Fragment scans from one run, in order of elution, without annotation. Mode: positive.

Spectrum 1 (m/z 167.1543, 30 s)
dominant [over 33%]:
84.960
intermediate [8 to 33%]:
167.154, 120.981, 102.971
minor [up to 8%]:
152.058, 143.997, 125.986

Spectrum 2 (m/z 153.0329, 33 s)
dominant [over 33%]:
130.017, 102.022
intermediate [8 to 33%]:
141.001, 112.006, 107.001, 88.991, 84.012
minor [up to 8%]:
150.007, 148.027, 142.000, 138.999, 131.996, 129.995, 129.020, 125.011, 120.033, 100.025

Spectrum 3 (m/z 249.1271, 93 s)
dominant [over 33%]:
249.124, 150.058
intermediate [8 to 33%]:
231.114, 187.123, 155.118, 133.032, 104.053, 86.097
minor [up to 8%]:
231.076, 205.134, 203.121, 202.086, 201.123, 188.107, 172.099, 158.096, 156.077, 130.050, 129.102, 120.081, 119.086, 116.071, 111.044, 110.072, 105.070, 102.055, 84.081, 84.045

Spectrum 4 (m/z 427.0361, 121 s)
dominant [over 33%]:
427.036, 269.113
intermediate [8 to 33%]:
271.129
minor [up to 8%]:
300.132, 299.124, 285.108, 283.129, 257.077, 254.090, 253.118, 251.102, 244.081, 241.118, 239.103, 225.086, 223.107, 223.072, 213.087, 212.079, 212.055, 209.093, 198.076, 197.056, 166.050, 140.071, 129.102, 86.097, 84.081

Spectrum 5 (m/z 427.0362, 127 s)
dominant [over 33%]:
427.036, 269.113
intermediate [8 to 33%]:
299.124, 271.129
minor [up to 8%]:
300.132, 285.108, 283.128, 257.077, 254.089, 253.119, 251.103, 244.081, 243.098, 241.118, 239.103, 237.086, 225.087, 223.106, 223.072, 213.087, 212.079, 212.055, 209.092, 197.056, 140.071, 129.102, 86.097, 84.082

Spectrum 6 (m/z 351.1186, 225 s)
dominant [over 33%]:
351.117
intermediate [8 to 33%]:
323.124, 305.113, 291.098, 287.102, 277.118, 259.108, 241.098, 120.081, 86.097
minor [up to 8%]:
333.141, 333.105, 316.083, 290.102, 289.118, 245.093, 244.097, 243.116, 240.086, 234.168, 217.099, 194.081, 129.102, 121.085, 116.071, 110.072, 84.081, 84.045

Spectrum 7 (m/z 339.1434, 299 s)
dominant [over 33%]:
339.141
intermediate [8 to 33%]:
321.133, 303.159, 303.121, 293.903, 293.138, 275.129, 257.118, 229.123, 215.106, 187.112, 177.091, 173.096, 171.117, 121.065, 120.081, 119.086, 86.097
minor [up to 8%]:
321.170, 247.132, 203.106, 201.092, 161.096, 159.117, 145.101, 131.086, 109.065, 107.086

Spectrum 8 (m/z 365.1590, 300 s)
dominant [over 33%]:
365.158
intermediate [8 to 33%]:
347.149, 347.112, 329.175, 329.138, 319.155, 319.117, 301.143, 301.107, 283.133, 273.149, 273.113, 259.133, 255.138, 213.128, 173.096, 171.117, 145.101, 123.080, 121.065, 120.081, 119.085, 107.086, 95.086, 95.050, 93.070, 91.055, 86.097

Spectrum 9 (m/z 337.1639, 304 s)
dominant [over 33%]:
337.163, 319.155, 86.097
intermediate [8 to 33%]:
319.118, 301.144, 291.125, 273.149, 245.118, 245.092, 217.122, 193.085, 173.132, 173.097, 171.117, 165.091, 161.096, 145.102, 133.101, 131.086, 123.081, 121.065, 119.086, 109.065, 107.086, 105.070, 95.086, 93.070, 81.071

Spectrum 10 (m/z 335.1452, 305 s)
dominant [over 33%]:
335.146
intermediate [8 to 33%]:
317.140, 303.170, 173.132
minor [up to 8%]:
317.174, 317.102, 299.167, 299.129, 289.144, 271.133, 243.137, 233.152, 189.127, 163.075, 149.133, 147.081, 143.016, 131.085, 121.101, 121.065, 119.086, 109.065, 107.086, 105.070, 95.086, 93.070, 86.097, 81.070

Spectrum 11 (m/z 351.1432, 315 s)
dominant [over 33%]:
351.142
intermediate [8 to 33%]:
333.171, 333.133, 315.160, 315.122, 305.138, 287.129, 241.123, 199.112, 165.127, 151.062, 145.102, 135.081, 109.102, 109.065, 107.086, 95.050, 86.097
minor [up to 8%]:
259.134, 227.107, 175.113, 159.117, 159.080, 157.101, 149.096, 131.086, 123.081, 119.086

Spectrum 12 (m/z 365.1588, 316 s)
dominant [over 33%]:
365.158
intermediate [8 to 33%]:
347.186, 347.148, 329.169, 329.137, 319.154, 301.144, 283.133, 255.138, 241.123, 203.107, 181.123, 177.091, 175.112, 163.112, 157.101, 135.081, 125.060, 120.081, 119.086, 109.065, 95.050, 93.070, 86.097
minor [up to 8%]:
301.109, 259.133, 105.070, 81.071

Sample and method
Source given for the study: environmental samples
Mass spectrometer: Q Exactive
Study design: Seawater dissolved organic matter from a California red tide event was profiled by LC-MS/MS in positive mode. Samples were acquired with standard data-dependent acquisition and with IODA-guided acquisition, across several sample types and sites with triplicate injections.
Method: IODA acquisition, positive mode
Material: seawater dissolved organic matter
Dataset: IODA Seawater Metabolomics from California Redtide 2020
